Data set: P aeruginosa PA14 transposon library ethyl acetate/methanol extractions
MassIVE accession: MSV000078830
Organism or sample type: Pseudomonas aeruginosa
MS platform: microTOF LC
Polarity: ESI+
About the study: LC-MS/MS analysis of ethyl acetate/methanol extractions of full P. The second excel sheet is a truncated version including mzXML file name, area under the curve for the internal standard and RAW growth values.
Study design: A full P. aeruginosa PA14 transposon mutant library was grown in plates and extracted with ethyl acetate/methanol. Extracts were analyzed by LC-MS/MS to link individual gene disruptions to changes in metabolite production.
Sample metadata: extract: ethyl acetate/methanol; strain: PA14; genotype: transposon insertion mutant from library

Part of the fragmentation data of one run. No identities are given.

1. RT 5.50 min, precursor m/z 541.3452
strong (>30%): 211.1329 212.1389 225.1511 357.1880 371.1963 395.2800 396.2921
medium (5-30%): 169.0460 270.0281 286.1734 290.0685 358.1911 372.2129 497.2797

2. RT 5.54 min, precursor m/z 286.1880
strong (>30%): 175.0639 186.0587 202.0937
medium (5-30%): 141.0589 142.0828 146.0612 147.0644 172.0788 187.0609 188.0670 189.0807 199.0661 240.1396 284.3465

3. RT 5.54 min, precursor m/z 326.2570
strong (>30%): 326.2523
medium (5-30%): 124.9953 159.0683 172.0337 172.0913 173.0837 184.0722 185.0851 186.0876 186.2217 201.1219 263.1065 284.2025 324.2390

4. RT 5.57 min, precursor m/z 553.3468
strong (>30%): 211.1296 357.1897 407.2744 409.2955
medium (5-30%): 169.0485 212.1343 239.1624 299.1591 326.2505 357.0891 358.1861 383.1942 385.2101 408.2873

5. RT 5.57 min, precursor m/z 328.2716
strong (>30%): 159.0704 172.0809 326.2478
medium (5-30%): 160.0767 171.0267 173.0835 185.0805 186.0943 191.0364 193.0327 198.0724 203.0518 256.1938 289.1344

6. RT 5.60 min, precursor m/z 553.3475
strong (>30%): 211.1316 357.1901 407.2792
medium (5-30%): 169.0498 187.0598 212.1364 358.1915 408.2813 409.2953
weak (<5%): 239.1580 348.6958 410.2928 451.2377 490.1965

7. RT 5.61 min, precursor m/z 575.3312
strong (>30%): 379.1708 380.1766
medium (5-30%): 104.9937 215.1051 223.1551 233.1204 302.1881 379.6744 407.1992 573.3450
weak (<5%): 379.0470

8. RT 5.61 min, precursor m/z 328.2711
strong (>30%): 168.0805 172.0754 326.2481
medium (5-30%): 147.0413 170.1030 173.0755 184.0755 185.0830 186.0523 191.0191 235.0992 249.1323 299.1265 312.2431

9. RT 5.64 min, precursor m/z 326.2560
strong (>30%): 159.0682 172.0755 184.0769 185.0822
medium (5-30%): 146.0492 168.0807 173.0795 180.0460 186.0952 208.0788 221.1127 227.0957 246.1034 304.1751

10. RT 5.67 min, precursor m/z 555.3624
strong (>30%): 211.1337 357.1909 409.2987 555.3542
medium (5-30%): 169.0488 187.0574 188.0618 212.1551 239.1644 358.1988 385.2245 407.2756 410.3010 553.3286

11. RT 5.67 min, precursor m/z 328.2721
strong (>30%): 159.0735 160.0794 172.0757 184.0795 186.2305 263.1233 326.2553
medium (5-30%): 173.0858 192.0336 221.1031 229.1461 242.1591 245.0343 326.3704

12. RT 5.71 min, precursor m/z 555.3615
strong (>30%): 211.1336 357.1869 409.2901
medium (5-30%): 169.0515 187.0634 239.1613 245.0939 313.0993 358.1902 359.1883 385.2169 386.2325 410.3015 437.2221

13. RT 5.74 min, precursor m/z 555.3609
strong (>30%): 211.1329 357.1877 358.1941 385.2215 409.2916
medium (5-30%): 169.0486 187.0544 212.1353 239.1611 334.1617 351.1158 387.2125 410.2981 521.9543

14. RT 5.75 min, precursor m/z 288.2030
strong (>30%): 175.0654 186.0557 286.1856
medium (5-30%): 148.0709 159.0703 160.0588 172.0739 174.0577 176.0650 183.0947 188.0702 200.0721 201.0766 232.1662

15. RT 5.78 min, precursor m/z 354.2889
strong (>30%): 172.0804 352.2641
medium (5-30%): 159.0703 173.0833 185.0835 186.0894 198.0907 214.1348 229.1358

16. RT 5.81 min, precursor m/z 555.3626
strong (>30%): 211.1324 357.1853 385.2145 409.2861
medium (5-30%): 169.0480 187.0587 212.1305 239.1626 358.1924 359.1819 410.2933 411.3021
weak (<5%): 229.1348 386.2211

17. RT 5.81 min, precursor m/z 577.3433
strong (>30%): 379.1676 407.1976
medium (5-30%): 104.9929 149.0256 159.0717 215.0957 233.1151 251.1467 261.1457 363.1716 378.8421 380.1850
weak (<5%): 381.1685

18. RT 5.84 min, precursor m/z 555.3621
strong (>30%): 211.1353 357.1873 409.2921
medium (5-30%): 169.0453 187.0571 212.1378 239.1660 240.1723 358.1906 385.2188 386.2263 410.2941 411.2834
weak (<5%): 151.0404

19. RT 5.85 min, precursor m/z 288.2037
strong (>30%): 175.0657 186.0530 188.0730 286.1791
medium (5-30%): 147.0639 170.1022 172.0782 174.0488 176.0438 187.0571 190.0856 202.0896 263.2090 268.1715

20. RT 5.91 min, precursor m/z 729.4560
strong (>30%): 239.1621 315.1083 437.3214 438.3176
medium (5-30%): 185.0406 187.0577 229.0785 333.1156 419.3076 529.9951 531.2733 532.2802 533.2578 583.3866

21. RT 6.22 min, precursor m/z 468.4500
strong (>30%): 311.2995 368.3535
medium (5-30%): 312.3031 328.3201 329.3279 369.3569 370.3644 395.3686 412.3709 466.8009

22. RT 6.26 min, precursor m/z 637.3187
strong (>30%): 337.0263 393.0874 525.1769 581.2399
medium (5-30%): 147.1042 159.0808 163.0154 189.1646 283.0995 295.1048 313.1107 394.0881 526.1752 582.2610

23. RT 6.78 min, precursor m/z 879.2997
strong (>30%): 471.1077 473.1059
medium (5-30%): 116.0545 172.1178 472.1091 474.1075
weak (<5%): 128.1422 173.1240 174.1132 268.0281 286.0365 288.0333 475.0981

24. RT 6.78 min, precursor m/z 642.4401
strong (>30%): 69.0390 133.0900 172.1129 221.1416 226.9584 227.0865 286.1957 305.1770 312.2618 371.1633 375.2146 377.1061 396.3717 569.2786

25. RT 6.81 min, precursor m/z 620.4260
strong (>30%): 89.0655 102.0170 158.9600 177.1185 255.2355 329.2390 336.3934 339.2889 427.3067 429.2987 434.1595 540.2864 617.5069 618.5073

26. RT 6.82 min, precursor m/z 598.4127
strong (>30%): 596.2884
medium (5-30%): 89.0594 132.0471 177.1231 259.9106 285.1592 299.1257 313.2735 326.3193 339.2920 340.2873 515.2618 558.2274 591.8364

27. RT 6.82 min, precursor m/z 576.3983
strong (>30%): 116.0227 147.1183 242.0792 269.0326 317.2066 389.1254 390.1504 403.1983 445.1932 469.2821 469.3926 544.2496 567.7254 573.4398

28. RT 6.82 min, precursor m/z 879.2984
strong (>30%): 471.1049 473.1020
medium (5-30%): 172.1171 286.0382 472.1100
weak (<5%): 116.0556 128.1420 173.1210 235.0498 287.0353 288.0350 474.1063 475.0970 787.6032

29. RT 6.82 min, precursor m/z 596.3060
strong (>30%): 142.9501 146.0918 172.1204 174.1164 286.1828 299.2470 314.2730 339.2991 388.8170 396.3868 422.4060 499.2738 568.4850 591.4487

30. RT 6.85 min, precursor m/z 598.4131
strong (>30%): 596.2870
medium (5-30%): 89.0593 90.9824 111.1149 144.0800 157.0847 188.0959 210.1239 221.1400 258.2378 302.1868 441.1864 485.3376 543.4905

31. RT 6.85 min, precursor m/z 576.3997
strong (>30%): 116.0335 165.1589 173.0747 251.1577 297.0562 308.2672 345.1326 419.2278 445.2526 447.2185 457.3448 539.2932 544.2635 574.3162

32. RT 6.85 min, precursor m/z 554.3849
strong (>30%): 144.0800 175.9545 177.1233 236.0570 281.0617 283.1172 339.2135 444.2040 463.2527 532.3878 551.4121 552.3918 552.5073

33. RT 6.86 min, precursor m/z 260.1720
strong (>30%): 146.0590 147.0705 175.0632 176.0706
medium (5-30%): 159.0723 186.0598 188.0697 189.0851 190.0856 202.0896 258.1531

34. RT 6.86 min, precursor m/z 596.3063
strong (>30%): 269.0426 275.1092 309.1407 313.2740 315.0527 339.2796 396.4578 471.3410 485.0849 497.2810

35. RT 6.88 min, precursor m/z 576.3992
strong (>30%): 85.0987 144.0731 147.1111 172.1127 242.9835 291.1307 392.4342 408.7252 432.1447 445.2148 501.2529 535.0267 537.3076 573.4374

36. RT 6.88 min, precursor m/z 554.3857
strong (>30%): 554.3801
medium (5-30%): 552.3806
weak (<5%): 133.0972 270.1954 274.1917 288.1931 330.2590 377.2047 403.1898 420.2358 428.4424 447.2750 511.3934 551.4064

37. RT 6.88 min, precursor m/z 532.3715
strong (>30%): 532.3660
medium (5-30%): 89.0598 109.1090 153.1323 223.1269 232.8181 255.1695 273.1741 329.2389 335.2356 351.3199 477.8008 499.3708 505.4431

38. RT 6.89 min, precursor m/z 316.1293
strong (>30%): 260.0609 262.0567
medium (5-30%): 99.0013 107.0499 126.0095 154.0200 175.0619 188.0690 230.0472 232.0504 261.0658 300.0868 302.0774 314.2098

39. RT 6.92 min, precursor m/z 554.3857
strong (>30%): 139.0754 211.0814 222.0905 249.1632 270.1853 294.1978 297.2121 314.1843 320.2011 326.2865 451.3896 515.4327 534.9980 551.3885

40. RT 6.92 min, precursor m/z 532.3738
strong (>30%): 80.0545 144.0810 262.0849 316.2667 329.2425 331.2332 350.2459 429.3142 429.9088 469.2708 481.2911 517.3792 519.7017 529.4247

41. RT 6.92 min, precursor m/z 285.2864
strong (>30%): 175.0653 186.0559 202.0910
medium (5-30%): 107.0878 110.0967 132.0552 146.0617 147.0804 160.0799 187.0667 187.1717 199.0938 210.1162 245.1847

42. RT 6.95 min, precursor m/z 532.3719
strong (>30%): 89.0655 95.0830 109.0952 181.0818 225.1492 273.8003 329.2390 333.1950 337.1042 371.2597 457.3184 459.3244 529.4247
medium (5-30%): 214.1070

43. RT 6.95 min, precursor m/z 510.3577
strong (>30%): 117.0513 133.0893 143.0644 172.1153 206.0968 249.1217 286.0319 319.2990 371.1614 391.1962 435.2227 471.1030 506.8035 507.3724

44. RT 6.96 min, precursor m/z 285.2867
strong (>30%): 186.0560
medium (5-30%): 130.0697 145.0459 146.0610 159.0674 172.0702 175.0634 184.0889 187.0642 189.1030 198.0867 200.1014 201.0764 202.0872

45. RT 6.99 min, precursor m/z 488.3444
strong (>30%): 127.0561 129.0758 130.0698 245.1040 249.0818 449.2787 467.2690 484.9321 485.5168

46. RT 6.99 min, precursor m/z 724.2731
strong (>30%): 683.2319 684.2347 685.2313
medium (5-30%): 333.0354 359.0456 415.1080 433.1183 667.2025 668.2019 669.2022 686.2255 721.3652
weak (<5%): 279.1132 319.1442

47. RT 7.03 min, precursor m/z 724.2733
strong (>30%): 683.2350 685.2321
medium (5-30%): 667.1993 668.1965 684.2374 686.2322
weak (<5%): 331.0587 333.0324 399.0735 415.1077 417.1055 627.1689 669.1971 687.2148

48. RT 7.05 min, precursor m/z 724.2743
strong (>30%): 683.2335 684.2401 685.2326
medium (5-30%): 241.2007 359.0484 415.1148 433.1284 627.1736 628.1763 667.2003 668.1968 669.1928 686.2315
weak (<5%): 493.1481

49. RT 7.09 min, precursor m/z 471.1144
strong (>30%): 172.1191
medium (5-30%): 116.0591 130.1642 205.1645 244.1367 372.3661 429.3210 469.3788
weak (<5%): 175.2286 190.0685 268.0300 270.0538 427.2976 445.2940

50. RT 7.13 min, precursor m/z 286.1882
strong (>30%): 175.0627 186.0564
medium (5-30%): 130.0631 146.0616 147.0673 158.0621 159.0729 162.0589 174.0605 184.0783 187.0585 188.0765 198.0934 202.0861

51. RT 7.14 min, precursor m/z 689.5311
strong (>30%): 107.9736 158.9690 197.9802 270.1915 272.1904 274.1816 309.2776 357.2837 362.0103 411.2298 619.5202 645.3499

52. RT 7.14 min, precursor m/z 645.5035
strong (>30%): 645.4987
medium (5-30%): 627.8840 642.9393
weak (<5%): 90.9831 172.1155 226.9500 260.1691 286.1952 426.4005 461.2690 471.1004 474.1165 642.5031 643.4567

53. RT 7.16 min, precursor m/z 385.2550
strong (>30%): 160.9977 273.1236
medium (5-30%): 102.0131 118.9757 274.1279 275.1199
weak (<5%): 77.0198 161.9989 162.9887 231.1070 288.0644 288.1992 288.7464 360.2303

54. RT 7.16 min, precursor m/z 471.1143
strong (>30%): 172.1194
medium (5-30%): 116.0555 197.9716 278.2928 286.0446 427.3033 469.3825
weak (<5%): 129.1490 134.0997 159.1140 208.0705 278.0376 372.0367 468.3887

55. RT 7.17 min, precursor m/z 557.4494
strong (>30%): 118.9772 158.0624 175.0189 211.0850 243.9492 262.9014 274.1585 369.1162 389.2097 425.3490 513.4299 537.4053 554.3901 555.4059

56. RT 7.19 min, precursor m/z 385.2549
strong (>30%): 160.9969 273.1229
medium (5-30%): 102.0145 118.9732 274.1279 275.1206
weak (<5%): 103.0114 161.9961 162.9910 174.0584 231.1037 232.0991 278.3239 375.9680

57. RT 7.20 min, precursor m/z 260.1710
strong (>30%): 175.0631 188.0724
medium (5-30%): 135.1125 146.0617 147.0680 159.0728 162.0618 172.0820 176.0659 189.0803 198.0921 218.0716 245.1319 258.1514

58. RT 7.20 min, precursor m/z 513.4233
strong (>30%): 172.1168
medium (5-30%): 226.1461 247.1649 260.1689 268.0312 296.1470 397.1588 471.1049 471.4411 472.1274 473.0940 486.2260 504.4839 510.3710

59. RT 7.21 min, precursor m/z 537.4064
strong (>30%): 146.1002 197.9441 223.1281 279.1646 312.9539 381.3264 431.0195 495.4335 535.3901
medium (5-30%): 306.1242 313.2697 314.2859 352.8393 365.0849

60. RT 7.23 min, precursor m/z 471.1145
strong (>30%): 172.1162 469.3824
medium (5-30%): 116.0575 173.1172 471.1099
weak (<5%): 244.1568 270.0795 283.2791 286.0265 287.3274 327.6800 368.3413 429.3159

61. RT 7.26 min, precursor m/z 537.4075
strong (>30%): 537.3996
weak (<5%): 116.0612 153.9067 242.9942 290.1017 297.1906 299.1940 369.2066 463.2704 501.7968 516.3017

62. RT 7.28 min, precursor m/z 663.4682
strong (>30%): 383.1450 439.2021 440.2030 495.2653 496.2756 551.3304 607.3975
medium (5-30%): 251.0488 327.0820 384.1543 484.4435 497.2936 552.3449 606.0362

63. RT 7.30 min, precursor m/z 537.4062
strong (>30%): 537.4005
weak (<5%): 143.0354 173.0936 204.0906 357.2613 369.2056 370.2397 375.6736 535.1706

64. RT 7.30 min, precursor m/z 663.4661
strong (>30%): 439.2044 495.2702 496.2682 551.3344 552.3400
medium (5-30%): 251.0427 307.0987 327.0735 383.1465 384.1497 440.2103 497.2710 607.3959 608.3950

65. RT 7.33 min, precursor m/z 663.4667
strong (>30%): 383.1448 439.2028 495.2664 496.2642 551.3300 552.3296 607.3888
medium (5-30%): 327.0706 384.1396 385.1445 440.2021 441.2101 465.0401 608.3884

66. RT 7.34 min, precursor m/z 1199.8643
strong (>30%): 537.3972 538.3989
medium (5-30%): 539.3947 685.4361 686.4397
weak (<5%): 540.3928 687.4387

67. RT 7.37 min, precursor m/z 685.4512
strong (>30%): 116.0534 286.1826 328.9383 498.2867 609.3901 658.6923 682.3075

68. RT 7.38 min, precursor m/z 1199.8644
strong (>30%): 537.3949
medium (5-30%): 538.3977 539.3964 685.4366 686.4379
weak (<5%): 540.4012 687.4527

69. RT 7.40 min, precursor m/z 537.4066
strong (>30%): 299.1921 312.2088 316.2200 369.1955 472.2422 478.7473 485.1985 493.3480 497.2864 498.2731

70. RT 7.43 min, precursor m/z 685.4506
strong (>30%): 243.1421 243.9578 497.2782 645.3550 683.5231

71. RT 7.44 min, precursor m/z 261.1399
strong (>30%): 147.0672 175.0665 188.0723
medium (5-30%): 119.0739 134.0842 146.0661 162.0614 174.0590 176.0702 190.0776 242.1591 245.1241 248.1372 258.1466

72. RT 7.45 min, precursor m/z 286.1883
strong (>30%): 175.0626 186.0567 284.3316
medium (5-30%): 129.0610 131.0750 161.0486 162.0520 176.0677 184.0840 188.0778 199.0932 201.0768 202.0995 216.1080

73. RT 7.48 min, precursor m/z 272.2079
strong (>30%): 159.0701 184.0787 270.1898 272.2055
medium (5-30%): 146.0461 158.0617 160.0715 168.0807 172.0777 173.0897 175.0617 185.0815 186.0868 188.0844

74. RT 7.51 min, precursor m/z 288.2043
strong (>30%): 175.0667 186.0575 188.0730 286.1797
medium (5-30%): 130.0631 134.0625 159.0698 176.0798 189.0778 200.0755 202.0902 203.0983 216.0995 268.1984

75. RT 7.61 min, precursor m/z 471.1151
strong (>30%): 172.1183
medium (5-30%): 90.9827 116.0570 173.1286 234.0251 269.0226 271.2121 288.0302 312.2316 469.4096
weak (<5%): 117.0653 210.0785 243.9477 301.2135

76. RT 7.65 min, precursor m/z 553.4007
strong (>30%): 313.1821
medium (5-30%): 263.1999 314.1897 315.1788
weak (<5%): 183.1633 203.0878 264.2133 301.2099 313.7720 340.3183 356.6551 379.1538 440.1966 551.3766

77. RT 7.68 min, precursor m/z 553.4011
strong (>30%): 313.1831
medium (5-30%): 263.1969 298.3425 314.1873 315.1767 550.6339 551.6223
weak (<5%): 265.9666 286.2357 307.7073 312.1853 354.2026 465.2159 485.4773

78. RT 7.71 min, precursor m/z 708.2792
strong (>30%): 667.2355 668.2394 669.2300
medium (5-30%): 299.0266 317.0431 333.0559 383.0853 415.1159 433.1164 435.1134 651.2062 653.2053 670.2348 685.2447

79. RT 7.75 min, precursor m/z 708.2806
strong (>30%): 667.2350 668.2427 669.2298
medium (5-30%): 299.0277 315.0239 333.0554 383.0875 433.1108 595.1480 611.1616 651.2158 653.1993 670.2343 671.2096

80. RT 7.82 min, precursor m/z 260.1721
strong (>30%): 175.0662
medium (5-30%): 104.0491 130.0630 146.0617 147.0727 159.0715 176.0707 177.0737 187.0671 188.0662 245.1348

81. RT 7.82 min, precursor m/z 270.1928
strong (>30%): 172.0748 184.0752 270.1901
medium (5-30%): 120.0500 144.0810 146.0617 159.0690 162.0538 181.8813 183.0696 185.0807 186.0919 223.8419 250.9574

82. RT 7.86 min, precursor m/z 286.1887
strong (>30%): 175.0654 186.0565 286.1847
medium (5-30%): 147.0655 158.0546 159.0660 162.0544 174.0585 176.0764 188.0655 189.0818 198.0998 199.0676 217.1228

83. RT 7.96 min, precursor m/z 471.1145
strong (>30%): 172.1157
medium (5-30%): 116.0585 118.0535 141.0740 149.1354 173.1255 174.1166 197.9792 226.9510 286.0445 468.4130 469.3782
weak (<5%): 243.1463 269.0328

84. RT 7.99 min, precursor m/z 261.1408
strong (>30%): 159.0644 175.0655
medium (5-30%): 116.0534 129.0538 144.0419 146.0532 147.0711 162.0579 173.0833 176.0704 184.0789 186.0925 188.0690 232.1173

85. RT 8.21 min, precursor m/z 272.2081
strong (>30%): 159.0708 160.0795 172.0772 184.0765 185.0812 186.0925 270.1842
medium (5-30%): 130.0700 144.0424 158.0617 173.0839 188.0968 228.1535 270.3314

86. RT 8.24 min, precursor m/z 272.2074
strong (>30%): 159.0661 184.0770 270.1905 272.2059
medium (5-30%): 160.0723 168.0815 172.0765 173.0764 175.0650 185.0844 186.0924 187.0851 199.0943 223.8425

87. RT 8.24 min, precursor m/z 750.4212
strong (>30%): 709.3871 710.3904 711.3874
medium (5-30%): 333.2209 615.4901 693.3684 695.3417 712.3830
weak (<5%): 209.1385 226.9527 318.0840 383.1720 602.3235 696.3746

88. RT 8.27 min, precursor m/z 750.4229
strong (>30%): 709.3879 710.3922 711.3883
medium (5-30%): 693.3655 694.3640 712.3900
weak (<5%): 157.0070 276.9557 301.2166 352.0878 621.9760 631.4067 654.3280 695.3550

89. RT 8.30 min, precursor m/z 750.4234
strong (>30%): 709.3862 710.3866 711.3901
medium (5-30%): 693.3568 712.3880
weak (<5%): 317.0583 333.0612 362.9334 441.2954 478.1372 654.3232 694.3583 695.3517 743.7828

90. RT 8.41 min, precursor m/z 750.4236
strong (>30%): 709.3747 710.3770 711.3718
medium (5-30%): 693.3372 712.3764
weak (<5%): 333.0738 453.2044 514.9796 617.5165 653.3137 654.4173 668.2057 695.3607 696.3253

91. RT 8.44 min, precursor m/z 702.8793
strong (>30%): 226.9517
medium (5-30%): 90.9790 158.9665 227.9541 362.9276 430.9212
weak (<5%): 158.9034 182.1294 217.0922 294.9312 363.9262 406.8949 432.9111 456.3637
